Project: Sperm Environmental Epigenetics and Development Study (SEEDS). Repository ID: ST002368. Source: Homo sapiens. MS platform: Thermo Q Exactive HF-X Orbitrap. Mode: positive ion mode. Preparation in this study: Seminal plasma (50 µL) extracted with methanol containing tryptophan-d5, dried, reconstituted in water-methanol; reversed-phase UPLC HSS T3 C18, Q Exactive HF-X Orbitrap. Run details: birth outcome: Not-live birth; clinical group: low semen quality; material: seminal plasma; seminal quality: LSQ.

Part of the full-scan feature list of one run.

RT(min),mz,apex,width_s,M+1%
9.93,131.0853,5.8e6,5,-
9.93,424.1540,4.1e6,8,-
9.93,390.2158,3.1e6,8,-
9.94,409.1894,3.4e7,6,21
9.94,91.0542,2.3e7,6,7
9.94,779.4254,1.8e7,8,-
9.94,257.1897,1.8e7,5,21
9.94,145.1012,1.7e7,6,11
9.94,201.1273,1.6e7,5,-
9.94,265.2160,1.6e7,8,-
9.94,259.1690,1.5e7,6,18
9.94,159.1168,1.4e7,6,14
9.94,245.1898,1.4e7,6,-
9.94,147.1168,1.4e7,6,-
9.94,219.1378,1.3e7,6,15
9.94,425.1618,1.3e7,6,-
9.94,331.2264,1.3e7,6,-
9.94,175.1117,1.3e7,6,-
9.94,121.1012,1.2e7,5,-
9.94,129.0699,1.1e7,6,-
9.94,257.1533,9.7e6,6,-
9.94,117.0699,9.4e6,6,-
9.94,171.1168,9.2e6,6,-
9.94,119.0856,9.2e6,6,-
9.94,143.0856,9.1e6,6,-
9.94,163.1117,9.0e6,6,-
9.94,205.1222,9.0e6,6,-
9.94,95.0855,8.9e6,3,-
9.94,217.1222,8.8e6,6,-
9.94,253.1949,8.8e6,6,-
9.94,233.1535,8.8e6,6,-
9.94,157.1012,8.6e6,5,-
9.94,128.0620,8.6e6,3,-
9.94,79.3012,8.6e6,8,-
9.94,98.3043,8.5e6,6,-
9.94,107.0855,8.4e6,6,-
9.94,235.1328,8.1e6,8,-
9.94,309.2058,7.9e6,10,-
9.94,221.1535,7.9e6,8,17
9.94,88.3063,7.3e6,8,-
9.94,367.2476,7.1e6,6,-
9.94,115.0543,7.1e6,6,-
9.94,83.8038,7.0e6,8,-
9.94,133.1012,6.7e6,8,-
9.94,187.1117,6.7e6,6,-
9.94,173.1325,6.6e6,8,-
9.94,93.0699,6.4e6,6,-
9.94,427.1621,6.3e6,6,-
9.94,183.1168,6.1e6,8,-
9.94,247.1691,6.0e6,8,-
9.94,191.1065,5.9e6,8,-
9.94,185.1324,5.9e6,8,-
9.94,407.1518,5.3e6,6,25
9.94,98.3053,5.2e6,8,-
9.94,293.2108,5.1e6,8,21
9.94,193.1223,5.0e6,8,-
9.94,227.1793,5.0e6,6,-
9.94,169.1011,5.0e6,5,-
9.94,109.1012,4.9e6,6,-
9.94,135.1168,4.9e6,6,-
9.94,145.0648,4.9e6,5,-
9.94,141.0699,4.9e6,8,-
9.94,155.0855,4.9e6,6,-
9.94,133.0648,4.8e6,8,-
9.94,81.0699,4.8e6,6,-
9.94,215.1429,4.4e6,3,-
9.94,287.2004,4.2e6,6,-
9.94,177.1274,4.1e6,8,-
9.94,209.1169,4.0e6,5,-
9.94,85.0648,3.9e6,5,-
9.94,197.1324,3.8e6,6,-
9.94,231.1378,3.6e6,6,-
9.94,307.2265,3.4e6,6,-
9.94,165.1274,3.1e6,5,-
9.94,241.1585,2.9e6,5,-
9.94,161.1324,2.9e6,5,-
9.94,199.1481,2.8e6,5,-
9.94,149.0962,2.8e6,6,-
9.94,191.1430,2.7e6,5,-
9.94,135.0804,2.6e6,5,-
9.94,203.1065,2.4e6,5,-
9.94,111.0805,2.4e6,6,-
9.94,95.0491,2.3e6,8,-
9.94,235.1691,2.3e6,5,-
9.94,123.0804,2.1e6,10,-
9.94,209.1535,2.1e6,5,-
9.94,239.1428,2.1e6,6,-
9.94,217.1587,2.0e6,5,-
9.94,151.1118,1.9e6,5,-
9.94,79.0543,1.8e6,5,-
9.94,149.1325,1.7e6,5,-
9.94,125.0961,1.7e6,6,-
9.94,181.1222,1.7e6,6,-
9.94,153.0909,1.7e6,10,-
9.94,213.1273,1.7e6,10,-
9.96,522.2826,1.2e7,5,31
9.96,275.1639,1.1e7,5,-
9.96,189.1273,9.1e6,6,-
9.96,94.0413,8.4e6,5,-
9.96,107.0491,7.6e6,6,-
